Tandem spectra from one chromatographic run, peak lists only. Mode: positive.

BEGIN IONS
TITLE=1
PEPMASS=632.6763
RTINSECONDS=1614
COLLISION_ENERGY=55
59.086 82
225.884 100
277.867 91
395.443 99
END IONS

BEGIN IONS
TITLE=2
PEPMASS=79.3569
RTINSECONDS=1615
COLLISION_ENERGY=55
51.363 81
51.986 83
56.144 88
60.200 100
60.724 97
61.915 83
62.300 84
63.693 85
66.188 88
69.651 94
69.941 89
70.273 96
74.833 87
76.227 83
END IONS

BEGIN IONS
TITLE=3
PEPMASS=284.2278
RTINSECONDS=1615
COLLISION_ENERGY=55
65.348 95
89.620 100
187.569 96
END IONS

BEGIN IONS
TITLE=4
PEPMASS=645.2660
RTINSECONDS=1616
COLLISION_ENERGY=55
100.006 86
172.961 80
188.065 76
229.135 79
540.858 100
END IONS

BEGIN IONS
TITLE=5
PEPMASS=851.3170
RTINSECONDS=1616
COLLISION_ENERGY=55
63.489 80
69.578 78
76.941 100
117.351 85
241.419 96
272.810 93
END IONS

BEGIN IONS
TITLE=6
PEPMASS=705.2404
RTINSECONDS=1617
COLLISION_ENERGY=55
105.126 86
143.029 86
292.678 92
334.835 100
END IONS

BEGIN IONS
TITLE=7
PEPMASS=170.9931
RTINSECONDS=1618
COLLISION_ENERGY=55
51.039 97
110.868 100
117.018 96
168.133 100
END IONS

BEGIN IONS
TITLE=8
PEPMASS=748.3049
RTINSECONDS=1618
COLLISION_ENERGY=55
72.020 80
86.078 89
92.942 99
94.993 83
104.007 99
156.805 93
301.008 100
334.677 100
END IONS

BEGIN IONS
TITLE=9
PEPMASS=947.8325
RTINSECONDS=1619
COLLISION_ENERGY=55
69.890 68
80.032 75
161.029 82
161.935 80
448.149 100
633.541 90
726.262 83
758.622 86
END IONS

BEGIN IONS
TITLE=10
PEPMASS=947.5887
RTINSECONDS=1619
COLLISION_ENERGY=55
173.663 100
383.168 88
888.945 96
END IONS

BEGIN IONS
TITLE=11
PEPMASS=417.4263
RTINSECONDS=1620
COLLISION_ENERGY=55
77.093 100
91.987 84
145.118 83
342.947 81
END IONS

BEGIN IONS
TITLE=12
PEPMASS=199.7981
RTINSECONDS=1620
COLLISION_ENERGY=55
53.621 73
55.718 83
74.230 92
75.026 88
111.033 96
116.809 93
120.234 97
123.741 100
END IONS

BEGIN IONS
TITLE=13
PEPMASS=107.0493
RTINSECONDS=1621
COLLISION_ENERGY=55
60.338 76
62.874 80
80.109 100
95.864 84
END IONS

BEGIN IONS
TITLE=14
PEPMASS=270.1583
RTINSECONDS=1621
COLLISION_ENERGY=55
64.988 84
85.910 82
90.892 82
97.064 100
116.119 96
158.126 89
END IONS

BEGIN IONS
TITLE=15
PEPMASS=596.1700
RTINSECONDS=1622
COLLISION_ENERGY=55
103.756 84
316.253 100
337.440 86
417.855 99
END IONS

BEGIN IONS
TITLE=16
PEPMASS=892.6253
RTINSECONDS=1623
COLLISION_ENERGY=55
73.009 73
90.069 79
331.071 81
396.892 97
842.020 100
868.175 96
END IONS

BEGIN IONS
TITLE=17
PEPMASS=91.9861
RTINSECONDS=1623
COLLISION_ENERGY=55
52.483 83
58.191 100
59.062 80
66.446 85
72.501 81
77.951 82
END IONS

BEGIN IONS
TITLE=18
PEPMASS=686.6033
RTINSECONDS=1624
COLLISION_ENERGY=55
87.064 80
121.084 76
154.838 82
219.000 100
413.309 78
625.868 87
END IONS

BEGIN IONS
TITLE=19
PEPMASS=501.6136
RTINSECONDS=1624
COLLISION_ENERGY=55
59.777 88
62.623 100
64.392 91
70.315 86
END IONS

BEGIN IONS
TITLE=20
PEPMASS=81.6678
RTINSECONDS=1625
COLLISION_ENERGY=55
50.506 64
52.045 71
55.316 76
61.791 68
63.416 69
71.124 100
END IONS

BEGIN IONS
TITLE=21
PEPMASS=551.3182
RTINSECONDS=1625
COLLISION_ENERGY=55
76.151 100
80.570 87
112.863 93
203.917 98
526.501 100
END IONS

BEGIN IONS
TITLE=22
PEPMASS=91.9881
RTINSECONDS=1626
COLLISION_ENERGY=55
53.155 82
65.153 88
66.091 96
75.724 100
77.786 100
END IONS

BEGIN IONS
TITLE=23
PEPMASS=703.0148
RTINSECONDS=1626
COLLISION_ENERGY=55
138.118 94
162.073 85
163.091 100
194.107 98
280.104 90
END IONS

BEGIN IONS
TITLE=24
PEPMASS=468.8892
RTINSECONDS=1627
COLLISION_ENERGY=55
62.004 79
96.013 93
144.940 91
236.919 100
292.074 82
END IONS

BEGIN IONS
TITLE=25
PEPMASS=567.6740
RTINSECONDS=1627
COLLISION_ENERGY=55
50.228 58
53.930 57
73.487 66
90.550 69
152.368 81
257.518 86
414.549 100
END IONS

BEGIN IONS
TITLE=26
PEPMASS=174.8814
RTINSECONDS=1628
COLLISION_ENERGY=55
54.302 80
66.814 100
69.304 87
80.923 91
84.144 82
90.203 84
94.907 81
156.333 91
END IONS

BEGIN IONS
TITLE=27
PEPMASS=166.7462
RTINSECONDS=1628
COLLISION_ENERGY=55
50.928 71
124.114 86
125.816 100
127.607 93
128.998 79
END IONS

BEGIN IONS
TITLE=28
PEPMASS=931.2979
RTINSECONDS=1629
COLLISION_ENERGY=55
76.784 82
301.833 100
END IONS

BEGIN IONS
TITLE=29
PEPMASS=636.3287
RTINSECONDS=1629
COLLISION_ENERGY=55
51.793 72
61.621 64
62.698 76
71.487 75
87.854 100
106.202 85
106.664 77
161.487 77
204.563 99
278.681 91
END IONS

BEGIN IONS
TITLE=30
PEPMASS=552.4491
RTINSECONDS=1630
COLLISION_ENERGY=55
52.781 59
58.265 69
61.865 70
83.476 80
84.825 100
102.488 82
110.167 75
140.420 70
144.649 81
END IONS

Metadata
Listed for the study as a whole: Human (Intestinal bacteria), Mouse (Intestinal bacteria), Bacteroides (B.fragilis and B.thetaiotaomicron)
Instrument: Thermo Q-Exactive HF
Sample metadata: time: 24 h; material: microbial cells; method: Fmoc-derivatization-LC-HRMS; treatment: 13C-labelled inulin tracer; sample source: mouse feces
Project: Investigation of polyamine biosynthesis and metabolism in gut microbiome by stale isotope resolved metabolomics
